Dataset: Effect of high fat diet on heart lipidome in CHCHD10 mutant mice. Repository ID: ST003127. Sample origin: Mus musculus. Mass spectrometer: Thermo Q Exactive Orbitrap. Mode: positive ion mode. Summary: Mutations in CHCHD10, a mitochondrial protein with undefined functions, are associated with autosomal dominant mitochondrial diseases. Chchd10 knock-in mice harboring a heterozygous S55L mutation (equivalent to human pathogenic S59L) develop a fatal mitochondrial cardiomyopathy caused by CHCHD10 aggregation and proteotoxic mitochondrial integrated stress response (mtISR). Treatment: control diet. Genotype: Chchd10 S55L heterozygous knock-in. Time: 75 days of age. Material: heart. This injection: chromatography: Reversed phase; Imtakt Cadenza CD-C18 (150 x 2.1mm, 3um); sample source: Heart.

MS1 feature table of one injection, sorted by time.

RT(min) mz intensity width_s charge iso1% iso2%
14.52 930.6016 2.3e5 12 - - -
14.52 938.4621 2.2e5 12 - - -
14.54 800.4604 7.1e5 11 1 60 18
14.54 770.5107 6.3e5 10 1 61 -
14.54 997.4964 2.4e5 16 1 63 -
14.56 784.4860 2.6e6 12 1 53 16
14.56 929.5100 2.2e6 15 1 53 18
14.57 826.5342 7.4e5 13 - - -
14.57 816.5744 4.3e5 13 1 47 -
14.57 991.4799 3.3e5 16 1 64 -
14.57 1014.4877 2.6e5 16 - - -
14.57 662.9467 2.5e5 30 1 43 -
14.57 842.5068 2.3e5 9 1 76 -
14.59 752.5181 3.9e6 13 1 48 -
14.59 880.5827 3.5e6 13 1 61 21
14.59 768.4920 9.5e5 12 1 40 -
14.59 928.5877 3.9e5 13 1 55 -
14.59 730.6038 3.8e5 13 1 45 -
14.59 837.4959 3.6e5 12 1 43 20
14.59 821.5292 3.4e5 14 - - -
14.61 651.5331 2.7e5 11 1 34 -
14.69 429.3717 3.5e6 11 1 35 5
14.71 689.5578 3.0e5 12 1 48 -
14.73 838.5367 2.4e5 12 - - -
14.75 857.5151 3.5e6 12 1 44 -
14.75 835.5298 3.0e6 15 1 51 -
14.75 784.5121 2.3e6 13 1 48 12
14.75 879.4932 7.7e5 12 1 58 -
14.75 873.4824 5.6e5 12 1 43 -
14.75 815.5364 2.7e5 9 - - -
14.77 704.5209 4.4e6 14 1 36 -
14.77 687.1821 4.2e5 12 - - -
14.77 932.7389 3.2e5 8 - - -
14.77 816.5456 3.1e5 11 - - -
14.79 760.5624 5.3e5 16 - - -
14.79 726.5021 3.2e5 12 1 57 -
14.79 894.5391 3.0e5 11 1 54 -
14.79 814.6020 2.3e5 6 - - -
14.81 788.5573 1.1e6 12 1 50 -
14.81 863.5102 8.1e5 24 1 71 -
14.81 738.6460 4.8e5 7 - - -
14.81 688.1788 3.4e5 13 - - -
14.81 822.5268 3.2e5 7 - - -
14.83 794.5076 1.8e6 24 1 58 21
14.83 832.5102 8.0e5 12 1 56 -
14.83 686.1798 5.0e5 13 - - -
14.83 706.5280 4.0e5 14 - - -
14.83 677.5555 2.9e5 13 - - -
14.83 854.4864 2.7e5 7 - - -
14.85 806.4888 4.4e6 14 1 48 11
14.85 864.6176 1.2e6 14 1 65 31
14.85 818.0555 8.7e5 9 - - -
14.85 890.5207 6.7e5 13 1 60 -
14.85 804.0445 5.0e5 13 - - -
14.85 536.1645 3.1e5 22 - - -
14.87 810.5255 3.5e6 13 1 60 -
14.87 965.5414 4.0e5 12 1 65 -
14.87 826.5448 3.4e5 12 - - -
14.89 913.5258 3.2e6 14 1 46 24
14.89 896.5348 1.4e6 13 1 73 -
14.89 829.0520 1.3e6 9 1 32 -
14.89 850.6060 7.1e5 16 - - -
14.89 886.5062 6.9e5 14 - - -
14.89 899.4991 6.2e5 10 - - -
14.89 948.5015 4.3e5 15 - - -
14.89 550.4901 3.8e5 5 - - -
14.91 817.5591 7.0e5 12 - - -
14.91 809.6811 4.8e5 10 - - -
14.93 883.5285 3.5e6 14 1 54 -
14.93 806.5042 3.2e6 14 1 45 16
14.93 905.5072 6.7e5 14 1 56 -
14.93 549.4865 6.3e5 19 - - -
14.93 961.6726 5.7e5 7 - - -
14.94 861.5452 3.5e6 13 1 47 22
14.94 900.5058 4.2e5 10 - - -
14.94 769.5528 3.0e5 3 - - -
14.94 738.5303 2.6e5 8 - - -
14.96 784.5851 4.6e5 5 - - -
14.96 714.5033 3.2e5 14 - - -
14.96 851.6049 3.0e5 16 - - -
14.98 818.5653 3.4e6 16 1 50 13
14.98 712.4892 6.1e5 10 1 47 -
15.00 764.5577 3.9e6 13 1 47 15
15.00 854.5636 2.6e6 13 1 49 -
15.00 840.5484 2.5e5 8 - - -
15.00 786.5369 2.3e5 6 - - -
15.02 752.5178 4.7e5 16 - - -
15.02 781.6300 3.1e5 7 - - -
15.02 771.5138 2.7e5 12 - - -
15.02 373.3210 2.2e5 6 - - -
15.04 818.5072 2.0e6 12 1 52 -
15.04 626.2136 1.2e6 15 1 51 33
15.04 870.5368 7.0e5 12 1 51 -
15.04 848.4574 3.1e5 9 - - -
15.04 838.6030 2.2e5 12 1 80 -
15.06 887.5103 7.7e5 18 1 60 29
15.06 647.5019 5.9e5 13 1 43 -
15.06 769.4968 5.6e5 15 - - -
15.06 836.5946 2.4e5 7 - - -
15.06 1121.9945 2.3e5 9 - - -
15.08 826.4754 2.2e6 13 1 51 23
15.08 464.4451 1.7e6 11 1 48 10
15.08 482.4556 7.8e5 11 1 48 -
15.08 520.4116 3.6e5 9 1 43 -
15.08 894.4530 3.3e5 11 - - -
15.08 889.6401 2.2e5 11 1 80 -
15.10 792.5153 2.1e6 13 1 45 -
15.10 832.4818 1.6e6 14 1 54 17
15.10 504.4375 1.1e6 9 1 42 11
15.10 692.5204 6.9e5 13 1 38 -
15.10 814.4959 5.1e5 12 1 47 -
15.10 917.4605 3.1e5 16 1 72 -
15.10 743.5648 2.4e5 12 - - -
15.12 711.5394 3.3e6 13 1 50 11
15.12 366.3721 2.8e6 12 1 30 -
15.12 721.5839 1.2e6 14 1 38 14
15.12 727.5132 5.9e5 11 1 43 18
15.14 760.5118 5.1e6 14 1 44 -
15.16 393.2965 2.9e5 17 - - -
15.20 790.5713 3.0e6 16 1 49 10
15.20 638.4976 5.6e5 19 1 48 -
15.20 447.3457 3.9e5 14 1 27 -
15.20 824.5764 3.8e5 8 1 31 -
15.20 392.2865 3.2e5 20 - - -
15.20 909.5380 2.5e5 8 - - -
15.20 746.5122 2.4e5 9 - - -
15.22 760.4855 1.2e6 7 1 57 -
15.22 340.3564 9.3e5 10 1 31 -
15.22 776.4602 3.7e5 7 - - -
15.24 842.5912 3.7e5 6 - - -
15.24 991.6356 3.5e5 5 - - -
15.24 847.5388 2.4e5 7 - - -
15.26 905.5029 7.5e5 21 - - -
15.26 410.7604 4.0e5 5 - - -
15.26 753.5271 2.8e5 5 - - -
15.28 889.5261 3.0e6 21 1 50 -
15.28 810.6016 6.6e5 9 - - -
15.28 923.4944 6.2e5 7 1 78 -
15.28 862.5071 5.8e5 17 - - -
15.28 640.5855 3.6e5 5 - - -
15.28 902.5268 3.3e5 9 - - -
15.29 786.5273 2.2e6 15 1 54 -
15.31 874.5418 1.1e6 28 1 36 -
15.31 1195.8296 9.3e5 10 2 126 -
15.33 814.5726 4.8e6 13 1 59 -
15.33 805.0498 2.8e6 12 - - -
15.33 872.5343 1.7e6 17 - - -
15.33 868.5311 1.1e6 13 1 55 -
15.33 866.5215 9.4e5 13 1 50 -
15.33 941.5352 8.3e5 14 - - -
15.33 886.4991 5.5e5 10 - - -
15.33 851.5513 4.9e5 13 - - -
15.35 852.5567 5.2e6 16 1 46 -
15.35 718.5381 1.4e6 12 1 38 -
15.35 840.6226 1.0e6 22 1 72 -
15.35 1184.3377 9.3e5 7 2 84 -
15.35 891.5324 4.8e5 19 - - -
15.37 601.5181 4.3e6 24 1 44 -
15.37 782.6644 3.4e6 14 - - -
15.37 861.5452 1.9e6 13 1 73 -
15.37 883.5320 1.7e6 13 1 44 -
15.37 793.5593 1.3e6 10 2 80 -
15.37 937.6761 1.2e6 16 1 39 -
15.37 569.5405 1.2e6 13 - - -
15.37 826.5988 7.9e5 23 1 67 -
15.37 801.5392 6.1e5 10 2 104 -
15.37 846.5974 5.8e5 13 - - -
15.37 824.5284 5.4e5 15 - - -
15.37 884.4923 5.4e5 13 - - -
15.39 878.5728 4.5e6 13 1 48 -
15.39 762.5068 2.0e6 12 1 44 -
15.39 782.7068 9.0e5 13 - - -
15.39 1195.3286 8.8e5 9 - - -
15.39 806.0511 5.4e5 14 - - -
15.41 803.6015 4.1e5 8 - - -
15.41 760.5622 3.6e5 10 - - -
15.41 906.5091 3.0e5 12 - - -
15.43 991.6352 4.7e5 5 - - -
15.45 838.5331 4.2e5 5 - - -
15.45 791.5341 3.5e5 9 - - -
15.45 924.5025 3.0e5 6 - - -
15.45 705.5232 2.9e5 7 - - -
15.47 747.5162 3.5e6 12 1 42 -
15.47 688.4891 1.2e6 14 1 46 -
15.47 715.5746 9.6e5 14 1 54 -
15.47 842.6230 2.6e5 3 - - -
15.49 769.4982 5.1e6 13 1 41 -
15.49 882.5981 4.3e6 13 1 61 17
15.49 791.4786 8.1e5 12 1 40 -
15.49 724.6296 5.3e5 12 1 43 -
15.49 928.5908 3.5e5 8 1 55 -
15.49 603.5269 3.4e5 31 - - -
15.51 785.4670 7.8e5 10 1 48 24
15.51 811.5028 4.7e5 7 - - -
15.51 844.5818 3.1e5 15 1 50 -
15.53 887.5611 1.8e6 13 1 51 15
15.53 633.5295 4.0e5 20 - - -
15.53 570.3665 3.0e5 15 - - -
15.53 651.5330 2.4e5 10 - - -
15.55 904.5886 4.1e6 12 1 51 17
